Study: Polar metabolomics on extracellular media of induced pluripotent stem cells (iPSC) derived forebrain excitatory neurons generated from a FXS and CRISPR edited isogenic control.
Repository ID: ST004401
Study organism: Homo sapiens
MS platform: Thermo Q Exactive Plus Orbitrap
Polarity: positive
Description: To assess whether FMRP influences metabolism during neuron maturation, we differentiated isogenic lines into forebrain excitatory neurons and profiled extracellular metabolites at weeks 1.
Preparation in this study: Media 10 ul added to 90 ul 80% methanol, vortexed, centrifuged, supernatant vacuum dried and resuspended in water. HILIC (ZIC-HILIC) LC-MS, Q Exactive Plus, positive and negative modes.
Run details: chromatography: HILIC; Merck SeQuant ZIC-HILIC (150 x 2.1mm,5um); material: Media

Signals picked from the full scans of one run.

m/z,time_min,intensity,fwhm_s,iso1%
184.058,7.82,2.1e5,10,-
461.105,7.82,6.5e4,10,-
284.197,7.82,5.9e4,14,-
183.160,7.82,5.6e4,32,-
103.087,7.82,5.5e4,19,-
133.079,7.82,4.9e4,35,-
360.096,7.82,4.4e4,6,-
240.095,7.84,5.0e5,17,-
202.068,7.84,1.2e5,32,-
364.121,7.84,1.0e5,10,-
260.110,7.84,9.2e4,9,-
174.087,7.84,7.0e4,10,-
162.109,7.84,4.8e4,10,-
190.134,7.84,4.5e4,11,-
190.107,7.87,3.1e5,80,-
190.051,7.87,2.9e5,17,-
247.140,7.87,1.0e5,13,-
423.145,7.87,1.0e5,10,-
154.049,7.87,9.2e4,24,-
185.128,7.87,6.7e4,43,-
369.075,7.87,6.3e4,9,-
358.197,7.87,6.2e4,10,-
173.129,7.87,6.0e4,33,-
137.107,7.87,5.6e4,35,-
212.084,7.89,1.9e5,37,-
120.055,7.89,1.4e5,19,-
198.043,7.89,1.3e5,14,-
299.052,7.89,1.3e5,20,-
439.123,7.89,9.8e4,13,-
400.244,7.89,7.3e4,23,-
233.035,7.89,7.3e4,7,-
149.060,7.89,5.1e4,9,-
440.093,7.89,4.8e4,10,-
122.060,7.89,4.3e4,11,-
365.105,7.92,3.7e5,22,-
195.080,7.92,2.9e5,11,-
244.098,7.92,1.1e5,17,-
283.075,7.92,1.1e5,9,-
233.044,7.92,7.8e4,16,-
402.133,7.92,7.7e4,14,-
212.128,7.92,7.2e4,66,-
472.177,7.92,6.5e4,16,-
166.134,7.92,5.8e4,37,-
169.072,7.92,5.6e4,14,-
187.108,7.92,4.1e4,32,-
281.030,7.92,3.9e4,6,-
217.062,7.94,5.2e5,10,-
316.100,7.94,2.9e5,13,-
222.116,7.94,2.8e5,21,-
120.073,7.94,2.3e5,11,-
308.115,7.94,1.6e5,9,-
390.105,7.94,1.3e5,16,-
180.062,7.94,1.3e5,26,-
186.112,7.94,8.6e4,66,-
170.129,7.94,7.9e4,14,-
263.124,7.94,7.8e4,21,-
195.088,7.94,7.6e4,59,-
262.091,7.94,7.4e4,11,-
186.160,7.94,7.4e4,56,-
244.079,7.94,6.5e4,27,-
175.090,7.94,4.4e4,13,-
98.060,7.96,4.8e5,24,-
391.101,7.96,4.8e5,13,13
251.017,7.96,3.0e5,10,-
124.079,7.96,2.9e5,10,-
93.045,7.96,2.5e5,6,-
214.012,7.96,2.4e5,16,-
206.991,7.96,2.0e5,11,-
295.043,7.96,1.4e5,10,-
317.025,7.96,1.4e5,14,-
142.048,7.96,1.1e5,13,-
147.085,7.96,1.0e5,13,-
253.012,7.96,1.0e5,10,-
169.134,7.96,9.5e4,96,-
261.121,7.96,9.3e4,36,-
416.097,7.96,8.8e4,9,-
571.107,7.96,8.4e4,11,-
458.065,7.96,8.1e4,9,-
219.134,7.96,7.4e4,9,-
141.983,7.96,5.2e4,13,-
161.092,7.99,3.5e5,19,-
143.082,7.99,2.5e5,20,-
396.129,7.99,2.5e5,14,-
139.988,7.99,1.8e5,14,-
414.101,7.99,1.8e5,10,-
176.092,7.99,1.7e5,23,-
330.096,7.99,1.6e5,13,-
252.048,7.99,1.6e5,29,-
235.180,7.99,1.4e5,14,-
436.083,7.99,1.3e5,11,-
277.139,7.99,1.3e5,16,-
137.071,7.99,8.9e4,82,-
160.097,7.99,8.5e4,34,-
112.076,7.99,7.9e4,53,-
197.129,7.99,7.9e4,68,-
318.097,7.99,6.6e4,7,-
220.061,7.99,6.5e4,16,-
114.128,7.99,6.3e4,95,-
366.109,7.99,5.9e4,14,-
111.068,7.99,5.8e4,9,-
235.075,7.99,5.6e4,34,-
198.124,7.99,4.3e4,13,-
230.045,8.01,3.6e5,16,-
214.067,8.01,3.2e5,16,-
380.151,8.01,2.7e5,14,-
319.093,8.01,2.4e5,10,-
75.058,8.01,1.9e5,13,-
102.058,8.01,1.8e5,11,-
277.062,8.01,1.7e5,20,-
375.117,8.01,1.5e5,10,-
103.052,8.01,1.4e5,13,-
189.018,8.01,1.1e5,13,-
279.170,8.01,1.1e5,19,-
274.071,8.01,1.0e5,14,-
216.008,8.01,1.0e5,10,-
314.085,8.01,8.6e4,10,-
259.190,8.01,7.4e4,75,-
272.999,8.01,7.4e4,10,-
217.067,8.01,6.6e4,13,-
129.074,8.01,5.4e4,10,-
185.092,8.01,4.7e4,7,-
228.086,8.04,5.1e5,17,-
102.052,8.04,2.4e5,14,-
198.076,8.04,2.4e5,29,-
182.085,8.04,1.6e5,24,-
204.066,8.04,1.5e5,23,-
120.074,8.04,1.3e5,13,-
173.041,8.04,1.3e5,13,-
196.039,8.04,1.2e5,20,-
257.147,8.04,1.2e5,24,-
245.057,8.04,1.2e5,30,-
470.143,8.04,1.0e5,17,-
305.069,8.04,9.3e4,23,-
275.103,8.04,7.4e4,27,-
173.092,8.04,6.9e4,27,-
138.091,8.04,6.6e4,61,-
175.119,8.04,6.0e4,17,-
216.123,8.04,5.6e4,34,-
183.161,8.04,5.2e4,11,-
193.095,8.06,1.9e5,32,-
392.151,8.06,9.8e4,14,-
457.134,8.06,6.9e4,7,-
200.092,8.06,5.5e4,23,-
263.146,8.06,5.4e4,23,-
286.071,8.08,9.6e4,13,-
140.986,8.08,9.2e4,27,-
210.076,8.08,9.2e4,40,-
124.041,8.08,8.5e4,36,-
150.091,8.08,7.9e4,14,-
172.169,8.08,4.7e4,7,-
130.086,8.11,5.2e5,29,-
111.069,8.11,3.3e5,9,-
111.044,8.11,2.2e5,14,-
287.028,8.11,2.2e5,20,-
139.050,8.11,1.3e5,30,-
289.024,8.11,1.0e5,17,-
127.123,8.11,8.7e4,39,-
89.108,8.11,8.2e4,42,-
167.093,8.11,6.4e4,11,-
120.081,8.13,5.5e5,20,-
184.097,8.13,4.8e5,27,-
280.092,8.13,4.2e5,11,-
156.042,8.13,3.8e5,26,-
156.085,8.13,3.2e5,36,-
300.119,8.13,2.8e5,20,-
340.111,8.13,2.8e5,20,-
216.066,8.13,2.5e5,30,-
212.105,8.13,1.9e5,10,-
157.083,8.13,1.9e5,27,-
126.091,8.13,1.7e5,33,-
154.050,8.13,1.7e5,26,-
156.065,8.13,1.6e5,17,-
114.066,8.13,1.2e5,58,-
110.077,8.13,1.1e5,20,-
222.112,8.13,8.8e4,16,-
168.102,8.13,7.7e4,56,-
168.065,8.13,7.3e4,99,-
232.040,8.13,6.7e4,39,-
187.108,8.13,6.7e4,16,-
198.087,8.15,4.3e5,27,-
90.055,8.15,3.8e5,14,-
445.164,8.15,3.1e5,29,-
156.068,8.15,2.6e5,26,-
110.075,8.15,2.2e5,30,-
156.095,8.15,2.1e5,16,-
158.084,8.15,1.5e5,36,-
353.036,8.15,1.5e5,14,-
156.056,8.15,1.1e5,17,-
331.054,8.15,1.1e5,19,-
343.054,8.15,1.0e5,9,-
163.086,8.15,9.6e4,13,-
110.065,8.15,8.0e4,20,-
114.111,8.15,7.4e4,63,-
110.082,8.15,7.1e4,22,-
185.128,8.15,5.4e4,11,-
210.031,8.15,5.3e4,23,-
158.030,8.15,5.2e4,6,-
110.068,8.18,2.4e5,14,-
178.071,8.18,1.5e5,14,-
600.135,8.18,1.5e5,19,-
